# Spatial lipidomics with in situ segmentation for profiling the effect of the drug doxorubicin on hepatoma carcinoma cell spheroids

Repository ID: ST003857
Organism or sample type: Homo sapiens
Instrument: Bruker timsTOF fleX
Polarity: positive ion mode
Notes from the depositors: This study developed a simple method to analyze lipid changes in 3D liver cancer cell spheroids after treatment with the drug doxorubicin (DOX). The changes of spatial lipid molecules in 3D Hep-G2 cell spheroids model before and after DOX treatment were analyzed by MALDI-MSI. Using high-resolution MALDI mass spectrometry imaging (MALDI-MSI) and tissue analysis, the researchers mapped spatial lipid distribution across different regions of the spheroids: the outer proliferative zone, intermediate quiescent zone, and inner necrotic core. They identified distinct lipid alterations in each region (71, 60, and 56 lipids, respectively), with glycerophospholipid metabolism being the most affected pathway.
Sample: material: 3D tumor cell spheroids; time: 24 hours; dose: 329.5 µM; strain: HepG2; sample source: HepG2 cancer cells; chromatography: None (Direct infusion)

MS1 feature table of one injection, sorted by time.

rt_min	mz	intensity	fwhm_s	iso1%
1.81	274.270	6.0e3	0	-
1.81	497.982	3.9e3	1	-
1.81	250.916	4.0e3	0	-
1.82	274.270	8.4e3	0	19
1.82	247.085	4.6e3	0	-
1.82	318.296	3.9e3	0	20
1.82	433.233	8.4e3	0	31
1.82	245.041	4.0e3	0	-
1.84	433.233	1.2e4	0	30
1.84	274.270	8.8e3	0	19
1.84	318.296	4.5e3	0	20
1.84	245.041	4.5e3	0	-
1.84	247.085	4.4e3	1	-
1.84	570.918	1.0e4	1	26
1.84	383.949	5.7e3	1	-
1.84	587.921	5.5e3	1	32
1.84	250.915	4.2e3	1	-
1.85	357.973	9.2e3	1	30
1.85	363.976	5.1e3	2	-
1.85	375.983	5.8e3	1	27
1.86	570.918	9.5e3	1	-
1.86	587.921	5.0e3	1	-
1.86	723.935	4.2e3	1	33
1.86	250.916	6.5e3	0	-
1.86	497.982	3.9e3	1	45
1.87	274.270	4.1e3	1	-
1.87	357.973	7.1e3	1	25
1.87	375.983	4.2e3	1	24
1.87	247.085	3.9e3	0	15
1.87	570.918	6.7e3	1	28
1.87	587.921	4.0e3	1	-
1.88	344.965	1.6e4	0	-
1.88	357.972	3.9e3	0	-
1.89	570.918	5.4e3	0	25
1.89	274.270	5.2e3	0	-
1.89	359.972	4.5e3	0	-
1.91	570.918	6.8e3	1	-
1.91	587.921	4.2e3	1	-
1.91	359.972	5.3e3	1	35
1.91	497.982	4.0e3	1	-
1.91	433.233	1.3e4	1	32
1.92	274.270	4.6e3	1	18
1.92	375.983	5.1e3	1	24
1.92	247.085	4.0e3	1	16
1.92	357.973	7.8e3	1	-
1.92	250.916	4.6e3	0	-
1.93	365.013	4.5e3	0	-
1.94	344.965	1.9e4	1	-
1.94	250.915	3.7e3	0	-
1.94	365.013	4.8e3	0	-
1.94	383.949	4.1e3	1	-
1.95	433.233	7.9e3	1	34
1.95	382.820	2.0e4	0	9
1.95	496.715	1.8e4	0	-
1.95	381.813	1.3e4	0	-
1.95	495.708	7.8e3	0	-
1.95	359.972	4.9e3	1	33
1.95	497.982	3.8e3	1	44
1.95	570.919	6.9e3	1	33
1.95	375.984	5.0e3	1	25
1.95	587.921	4.1e3	1	31
1.96	365.013	7.0e3	0	-
1.96	347.002	4.1e3	0	-
1.97	365.013	5.5e3	0	21
1.97	570.918	6.8e3	0	31
1.97	375.983	5.2e3	0	-
1.97	587.921	4.1e3	0	-
1.97	247.085	3.8e3	0	-
1.97	250.916	5.8e3	0	-
1.97	365.013	4.2e3	0	-
1.97	570.918	8.3e3	0	26
1.97	587.921	4.9e3	0	-
1.98	250.916	4.3e3	0	-
1.98	433.233	1.1e4	0	33
1.98	357.973	1.1e4	0	22
1.98	570.918	1.0e4	0	27
1.98	247.085	7.2e3	0	11
1.98	587.921	6.7e3	0	26
1.98	375.983	6.6e3	0	25
1.98	497.982	6.3e3	0	35
1.98	274.270	4.3e3	0	-
1.98	203.059	3.9e3	0	16
1.98	379.978	3.9e3	0	39
1.98	723.935	3.8e3	0	37
1.98	719.939	3.8e3	0	49
1.98	250.916	5.1e3	0	-
1.99	250.916	5.7e3	1	-
1.99	333.014	4.4e3	1	-
2.00	570.918	1.5e4	0	29
2.00	587.921	1.0e4	0	29
2.00	357.973	9.3e3	1	22
2.00	497.981	6.9e3	1	40
2.00	375.983	6.2e3	1	-
2.00	723.934	5.5e3	0	33
2.00	247.085	4.4e3	1	21
2.00	379.978	4.4e3	1	-
2.00	719.940	4.2e3	0	46
2.00	569.911	3.9e3	0	-
2.00	360.959	3.8e3	0	-
2.01	344.964	1.8e4	0	19
